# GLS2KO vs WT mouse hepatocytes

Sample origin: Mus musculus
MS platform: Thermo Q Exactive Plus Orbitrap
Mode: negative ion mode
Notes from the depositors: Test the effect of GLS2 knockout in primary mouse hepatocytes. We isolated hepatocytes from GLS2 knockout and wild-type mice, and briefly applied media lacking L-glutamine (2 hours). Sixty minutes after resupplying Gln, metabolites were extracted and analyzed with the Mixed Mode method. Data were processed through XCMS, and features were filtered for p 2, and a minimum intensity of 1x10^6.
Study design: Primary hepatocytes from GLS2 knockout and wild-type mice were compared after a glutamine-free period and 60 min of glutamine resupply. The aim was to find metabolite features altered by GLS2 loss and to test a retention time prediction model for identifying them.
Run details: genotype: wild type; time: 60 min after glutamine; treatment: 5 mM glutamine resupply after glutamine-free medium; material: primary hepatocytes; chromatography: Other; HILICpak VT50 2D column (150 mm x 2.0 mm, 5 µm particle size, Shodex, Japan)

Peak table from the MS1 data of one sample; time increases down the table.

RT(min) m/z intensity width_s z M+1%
1.63 400.9109 1.6e6 11 1 5
1.63 468.8982 1.5e6 11 1 6
1.63 620.8499 3.1e5 7 1 12
1.64 113.1085 6.1e5 4 - -
1.73 112.9859 7.5e7 23 1 2
1.73 248.9611 1.5e7 16 1 4
1.73 316.9491 1.0e7 15 1 5
1.73 180.9736 7.5e6 16 1 3
1.73 384.9369 5.7e6 14 1 6
1.73 452.9243 4.0e6 13 1 6
1.73 520.9114 2.6e6 13 1 8
1.73 588.9001 1.6e6 13 1 8
1.73 536.8852 1.1e6 11 1 8
1.73 604.8739 8.5e5 10 1 9
1.73 656.8889 6.7e5 13 1 12
1.73 672.8627 5.0e5 10 1 9
1.73 740.8513 4.1e5 10 1 12
1.73 792.8666 3.1e5 14 1 12
1.73 808.8403 2.8e5 9 1 18
1.75 724.8778 4.7e5 13 1 15
1.76 113.1087 4.2e5 10 - -
1.82 112.8631 3.9e5 3 - -
2.14 194.8930 1.6e6 14 1 1
2.14 380.7155 8.4e5 11 - -
2.14 276.8000 3.8e5 8 - -
2.19 182.9891 4.2e5 4 1 4
2.40 98.9493 9.3e5 22 - -
2.40 100.9464 3.0e5 21 - -
2.49 327.9076 4.4e5 20 1 4
2.49 371.9341 3.2e5 19 - -
2.49 113.1085 3.1e5 6 - -
2.58 112.8632 2.8e5 6 - -
2.69 113.1087 3.2e5 5 - -
3.01 113.1086 2.9e5 9 - -
3.36 588.9001 1.1e6 54 - -
3.36 656.8889 6.4e5 60 1 11
3.36 724.8778 5.9e5 54 1 12
3.36 792.8666 3.9e5 58 - -
3.36 112.8631 3.6e5 5 - -
3.36 113.1087 2.9e5 4 - -
4.50 129.9760 7.4e5 12 - -
4.50 327.9077 5.9e5 29 1 5
4.50 211.8833 5.9e5 8 - -
4.50 146.9663 3.2e5 8 - -
4.52 126.9053 3.2e7 36 - -
4.62 276.7998 1.1e6 12 - -
4.62 248.9613 1.1e6 24 - -
4.62 180.9736 6.2e5 6 - -
4.62 172.0985 3.6e5 6 - -
4.62 174.0777 3.1e5 7 - -
4.68 180.9735 4.5e5 6 - -
4.68 172.0983 3.8e5 6 - -
4.73 127.0513 2.8e5 4 - -
4.74 126.7593 3.2e5 6 - -
4.76 180.9737 4.7e5 15 - -
4.77 174.0776 3.0e5 7 - -
4.90 174.0777 3.3e5 6 - -
4.97 316.9493 4.7e5 19 - -
4.99 127.0514 3.3e5 5 - -
4.99 126.7591 3.1e5 4 - -
5.08 248.9612 6.5e5 17 - -
5.08 180.9737 3.9e5 21 - -
5.15 371.9343 1.6e6 15 1 5
5.15 127.0513 4.5e5 7 - -
5.15 327.9079 4.1e5 19 - -
5.16 126.7591 4.3e5 8 - -
5.19 126.9053 5.9e7 44 - -
5.19 276.8001 4.1e6 14 - -
5.19 98.9494 3.7e6 15 1 0
5.19 194.8930 1.1e6 21 1 2
5.19 380.7156 6.7e5 16 - -
5.19 174.0777 5.6e5 21 - -
5.19 182.9892 5.1e5 19 1 3
5.19 248.8440 4.7e5 12 - -
5.19 179.0567 4.1e5 13 1 6
5.19 114.9366 3.7e5 16 - -
5.19 306.9695 3.4e5 10 1 6
5.22 103.0404 8.6e5 11 1 4
5.24 75.0090 2.1e6 22 - -
5.25 127.0514 4.5e5 5 - -
5.25 130.0876 3.1e5 20 1 7
5.26 292.7742 3.4e5 3 - -
5.28 264.9351 3.0e5 5 1 5
5.30 280.9092 8.8e5 24 1 3
5.30 196.9476 4.2e5 24 - -
5.31 364.8713 6.4e5 23 1 5
5.31 448.8328 3.3e5 22 1 7
5.31 532.7937 2.8e5 16 1 8
5.34 128.9599 2.0e7 26 1 2
5.36 296.8833 2.6e6 21 - -
5.36 298.8815 5.5e5 21 1 5
5.41 380.8452 1.6e6 21 1 5
5.41 212.9217 9.9e5 21 - -
5.41 464.8067 7.9e5 21 1 5
5.41 548.7675 5.9e5 15 1 8
5.41 632.7321 2.8e5 15 - -
5.70 89.0247 5.3e6 12 1 3
5.75 187.0020 3.0e5 11 - -
5.79 103.0404 6.4e6 14 1 4
5.84 116.0721 3.1e5 25 1 5
5.95 210.8671 4.4e5 55 1 1
5.99 71.0141 2.8e5 9 1 3
6.04 80.9171 6.6e5 7 - -
6.04 78.9191 5.7e5 7 - -
6.05 126.9054 3.8e7 26 - -
6.05 75.0090 1.7e6 26 1 2
6.05 172.0985 7.2e5 38 - -
6.05 174.0777 5.9e5 30 - -
6.05 182.9892 5.3e5 30 - -
6.05 100.9464 3.9e5 22 - -
6.07 98.9494 1.2e6 23 - -
6.11 380.7157 4.8e5 13 - -
6.14 292.7741 5.6e5 16 - -
6.16 371.9344 2.7e5 15 - -
6.17 194.8931 6.0e5 21 - -
6.17 127.0514 2.8e5 4 - -
6.19 332.9233 5.1e5 4 1 4
6.19 264.9353 4.7e5 4 1 3
6.20 468.8985 4.4e5 4 1 9
6.20 536.8856 3.6e5 4 1 8
6.20 400.9111 3.6e5 4 1 8
6.20 604.8742 2.7e5 5 1 13
6.25 385.9402 3.7e5 15 - -
6.28 248.9611 1.3e7 15 1 4
6.28 316.9490 1.0e7 15 - -
6.30 112.9859 7.9e7 16 1 2
6.30 180.9736 7.3e6 16 1 3
6.36 384.9368 5.7e6 15 - -
6.36 452.9243 4.4e6 15 1 7
6.36 520.9114 3.2e6 14 1 8
6.36 588.9001 2.4e6 13 1 10
6.36 656.8889 1.3e6 13 1 11
6.36 724.8777 1.2e6 13 1 11
6.36 792.8665 8.9e5 13 1 16
6.36 317.9524 5.3e5 15 1 33
6.36 860.8555 5.1e5 13 - -
6.36 758.8736 3.4e5 13 1 14
6.36 928.8412 3.4e5 13 1 17
6.38 826.8597 3.5e5 13 1 14
6.39 113.1086 4.3e5 5 - -
6.39 112.8628 3.0e5 3 - -
6.43 305.0799 3.8e6 3 1 8
6.43 306.9201 1.4e6 3 - -
6.43 373.0678 1.2e6 3 1 9
6.43 374.9080 6.7e5 3 - -
6.43 441.0553 5.5e5 3 - -
6.43 191.9954 4.5e5 4 - -
6.43 240.9294 4.1e5 3 - -
6.43 308.9171 3.9e5 3 - -
6.45 238.9324 1.3e6 3 - -
6.45 296.8912 6.6e5 3 - -
6.45 228.9035 5.8e5 3 - -
6.45 170.9448 5.3e5 3 - -
6.45 286.8623 4.9e5 3 - -
6.45 288.8593 4.2e5 3 - -
6.45 298.8883 3.7e5 3 - -
6.45 230.9005 3.7e5 3 - -
6.45 83.0253 2.8e5 3 - -
6.46 181.9665 4.5e5 5 - -
6.46 412.9658 2.8e5 5 - -
6.48 237.0921 1.2e7 7 1 9
6.48 124.0077 2.8e6 7 1 2
6.48 295.0510 2.6e6 5 1 6
6.48 353.0100 4.9e5 5 1 8
6.48 116.0356 3.6e5 21 - -
6.57 74.9404 6.3e5 9 - -
6.58 154.8812 1.1e6 29 - -
6.58 80.9751 6.8e5 32 - -
6.59 92.9283 3.6e7 29 - -
6.59 94.9253 2.3e7 29 - -
6.59 268.8015 4.5e6 29 - -
6.59 96.9223 4.0e6 29 - -
6.59 266.8045 2.8e6 29 - -
6.59 270.7986 2.8e6 30 - -
6.59 210.8429 2.0e6 31 - -
6.59 208.8459 1.6e6 31 - -
6.59 326.7607 1.6e6 29 - -
6.59 328.7578 1.3e6 29 - -
6.59 212.8400 9.6e5 29 - -
6.59 119.9764 8.5e5 17 - -
6.59 272.7957 7.8e5 29 - -
6.59 324.7637 7.7e5 30 - -
6.59 384.7197 7.3e5 29 - -
6.59 386.7167 6.9e5 30 - -
6.59 444.6755 5.2e5 31 - -
6.59 442.6784 5.0e5 30 - -
6.59 502.6338 4.8e5 30 - -
6.59 330.7548 4.5e5 29 - -
6.59 504.6308 3.6e5 30 - -
6.59 500.6368 3.4e5 30 - -
6.59 446.6725 3.3e5 30 - -
6.59 388.7138 3.1e5 30 - -
6.59 560.5940 3.1e5 31 1 9
6.59 618.5542 2.8e5 30 - -
6.59 382.7226 2.7e5 29 - -
6.64 152.8841 3.6e6 29 - -
6.64 150.8870 3.5e6 29 - -
6.64 82.9722 3.5e5 31 - -
6.68 74.9404 6.6e5 21 - -
6.70 70.9463 3.6e6 34 - -
6.70 72.9433 3.2e6 35 - -
6.71 134.0494 1.6e6 16 - -
6.71 127.0515 5.3e5 5 - -
6.71 93.0197 3.2e5 7 - -
6.78 128.0356 9.6e5 23 1 6
6.83 105.0196 5.1e5 21 1 3
6.83 127.0511 4.1e5 4 - -
6.83 126.7591 3.8e5 11 - -
6.90 127.0519 3.8e5 3 - -
6.90 126.7599 3.1e5 6 - -
6.91 288.7792 8.1e5 29 - -
6.91 220.8717 3.1e5 41 - -
6.96 126.9053 7.2e7 42 - -
6.96 102.9571 1.3e7 45 1 1
6.96 98.9493 6.1e6 41 - -
6.96 75.0089 3.1e6 24 - -
6.96 100.9463 1.9e6 41 - -
6.96 96.9700 6.6e5 16 - -
6.96 218.8747 3.7e5 24 - -
6.97 160.0619 4.5e5 25 1 6
7.01 278.8305 4.4e5 23 - -
7.01 276.8335 3.5e5 23 - -
7.03 228.9035 4.5e5 25 - -
7.03 83.0253 4.2e5 12 1 4
7.03 288.8594 3.7e5 20 - -
7.06 162.8822 3.8e5 20 - -
7.09 341.9235 4.9e5 6 1 4
7.09 286.8623 3.9e5 19 - -
7.10 327.9077 1.7e6 6 1 4
7.10 296.8912 6.0e5 18 1 3
7.10 170.9448 4.4e5 33 - -
7.10 230.9005 3.0e5 23 - -
7.15 371.9342 4.1e5 7 - -
7.15 364.8792 2.8e5 18 1 4
7.16 238.9324 1.2e6 27 1 4
7.16 306.9201 1.1e6 24 1 4
7.18 374.9080 5.8e5 24 - -
7.21 112.9859 4.1e7 77 1 2
7.27 442.8955 4.1e5 31 - -
7.27 510.8827 2.8e5 30 1 9
7.37 248.9611 4.3e6 63 - -
7.37 180.9736 2.7e6 62 - -
7.37 114.9901 3.4e5 73 - -
7.42 316.9490 3.3e6 59 1 5
7.42 384.9368 1.8e6 57 1 5
7.51 452.9243 1.3e6 54 1 8
7.51 520.9114 8.7e5 52 - -
7.52 588.9001 5.1e5 52 1 11
7.52 656.8889 2.7e5 52 1 13
7.69 113.1084 3.2e5 4 - -
7.69 127.0511 2.8e5 4 - -
7.98 126.7591 3.2e5 4 - -
8.14 182.9891 3.0e5 40 - -
8.25 145.0622 3.0e5 9 - -
8.28 127.0517 3.3e5 7 - -
8.28 126.7589 2.7e5 7 - -
8.29 172.0984 5.2e5 75 - -
8.29 127.0513 3.1e5 7 - -
8.31 126.7594 2.8e5 9 - -
8.35 316.9490 1.2e6 22 - -
8.37 182.9891 3.5e5 10 - -
8.47 126.7591 4.5e5 5 - -
8.47 127.0512 4.0e5 7 - -
8.56 327.9077 7.7e5 67 - -
8.69 102.9571 2.8e5 5 - -
8.72 126.7592 4.2e5 4 - -
8.91 195.0516 6.5e5 28 1 7
9.03 126.7590 4.0e5 3 - -
9.04 194.8930 1.0e6 551 1 1
9.10 182.9891 5.1e5 256 - -
9.10 126.7590 3.8e5 4 - -
9.10 91.0039 2.9e5 221 - -
9.13 127.0514 5.8e5 4 - -
9.21 126.7591 3.9e5 13 - -
9.29 281.0375 4.4e5 52 - -
9.29 126.7599 3.1e5 4 - -
9.31 145.0622 8.6e6 29 1 6
9.31 213.0499 2.2e6 39 - -
9.32 127.0515 4.0e5 3 1 5
9.37 127.0515 6.8e5 6 - -
9.37 294.9571 6.4e5 18 1 4
9.37 313.1140 3.5e5 16 1 9
9.46 126.7591 4.7e5 10 - -
9.71 126.7595 3.8e5 4 - -
9.76 127.0515 4.6e5 6 - -
9.79 126.7589 3.6e5 6 - -
9.93 127.0512 4.5e5 3 - -
9.93 126.7592 4.4e5 5 - -
10.02 175.0253 5.3e5 21 1 5
10.14 127.0514 4.4e5 8 - -
10.22 126.7592 6.2e5 5 - -
10.22 102.0563 3.0e5 70 1 5
10.34 126.7592 6.2e5 4 - -
10.36 127.0512 3.4e5 5 - -
10.37 126.7593 3.6e5 3 - -
10.40 276.8000 7.2e6 232 - -
10.40 126.7597 5.3e5 4 - -
10.40 250.8410 3.1e5 146 - -
10.47 248.8440 9.8e5 204 - -
10.55 126.7593 5.1e5 7 - -
10.66 214.0493 1.1e6 31 1 5
10.68 126.7594 4.9e5 3 - -
10.71 127.0514 3.5e5 9 - -
10.79 126.7592 3.6e5 4 - -
10.84 127.0513 4.1e5 3 - -
10.88 91.0040 2.8e5 24 - -
10.91 127.0513 6.2e5 3 - -
11.00 127.0511 4.6e5 3 - -
11.01 126.7593 5.1e5 5 - -
11.08 126.7595 2.8e5 6 - -
11.11 380.7155 2.2e6 398 - -
11.23 245.0438 3.0e5 34 1 7
11.26 127.0514 4.9e5 7 - -
11.27 126.7591 5.2e5 4 - -
11.30 127.0514 2.9e5 4 - -
11.46 126.7591 6.5e5 3 - -
11.56 127.0519 2.9e5 5 - -
11.59 126.7592 7.0e5 8 - -
11.59 127.0512 5.7e5 5 - -
11.81 174.0777 7.8e5 152 - -
11.81 114.9366 3.7e5 542 - -
11.92 127.0515 3.8e5 4 - -
11.94 174.0889 8.4e5 31 - -
11.94 131.0828 5.6e5 32 1 6
11.95 126.7593 5.9e5 11 - -
12.00 127.0510 3.8e5 3 - -
12.05 91.0039 3.1e5 11 1 3
12.08 127.0519 3.0e5 6 - -
12.14 126.7591 4.3e5 4 - -
12.32 126.7597 3.6e5 11 - -
12.42 127.0514 7.8e5 5 - -
12.43 126.7591 7.3e5 5 - -
12.68 172.0984 1.1e6 517 1 9
12.68 127.0513 4.8e5 11 - -
12.68 91.0039 2.8e5 31 - -
12.89 127.0512 7.5e5 4 - -
12.89 126.7592 7.2e5 4 - -
13.07 126.7592 5.8e5 3 - -
13.15 126.7597 3.9e5 4 - -
13.24 126.7593 4.8e5 4 - -
13.40 127.0513 6.0e5 10 - -
13.43 126.7591 5.1e5 5 - -
13.48 371.9342 8.2e6 285 1 6
13.48 174.0776 1.0e6 350 1 6
13.48 103.0404 7.4e5 483 - -
13.48 270.8129 4.8e5 287 - -
13.48 343.9781 3.2e5 203 1 9
13.54 126.7593 4.0e5 6 - -
13.67 126.7590 6.1e5 6 - -
13.69 126.7600 3.1e5 9 - -
13.72 127.0513 7.3e5 9 - -
13.74 126.7593 7.8e5 3 - -
13.79 127.0515 4.7e5 3 - -
13.87 127.0514 3.8e5 8 - -
14.02 126.7591 7.3e5 7 - -
14.02 127.0512 6.5e5 7 - -
14.08 126.7592 5.4e5 3 - -
14.11 127.0514 5.6e5 5 - -
14.11 126.7595 3.1e5 4 - -
14.17 126.7591 7.6e5 4 - -
14.31 126.7593 5.4e5 4 - -
14.31 127.0515 3.0e5 5 - -
14.40 126.7593 5.9e5 3 - -
14.52 126.7592 6.5e5 8 - -
14.57 127.0512 8.5e5 6 - -
14.57 126.7599 4.4e5 5 - -
14.59 127.0522 2.9e5 12 - -
14.72 126.7591 6.5e5 4 - -
14.72 127.0511 5.8e5 5 - -
14.86 126.7590 6.8e5 10 - -
14.95 126.7596 7.7e5 3 - -
14.98 126.7598 4.7e5 4 - -
15.01 127.0513 7.5e5 4 - -
15.04 126.7591 5.7e5 5 - -
15.13 127.0513 6.0e5 4 - -
15.15 126.7592 4.4e5 10 - -
15.43 327.9077 8.7e5 107 - -
15.43 127.0513 7.2e5 10 - -
15.43 126.7590 5.9e5 4 - -
15.55 126.7590 3.8e5 3 - -
15.58 127.0518 3.2e5 3 - -
15.62 127.0512 4.2e5 7 - -
15.65 126.7589 3.1e5 4 - -
15.71 126.7593 5.7e5 4 - -
15.72 127.0515 5.3e5 7 - -
15.84 126.7592 7.6e5 3 - -
15.93 127.0513 6.2e5 5 - -
15.94 91.0039 2.7e5 217 - -
15.95 126.7594 4.2e5 8 - -
15.95 127.0512 2.9e5 4 - -
16.06 127.0512 4.8e5 5 - -
16.06 126.7591 4.2e5 6 - -
16.09 127.0516 4.7e5 6 - -
16.11 127.0519 3.0e5 5 - -
16.14 126.7592 5.1e5 5 - -
16.20 127.0513 6.3e5 4 - -
16.23 127.0521 3.6e5 5 - -
16.25 126.7592 6.9e5 8 - -
16.43 127.0513 3.3e5 8 - -
16.48 126.7591 4.3e5 12 - -
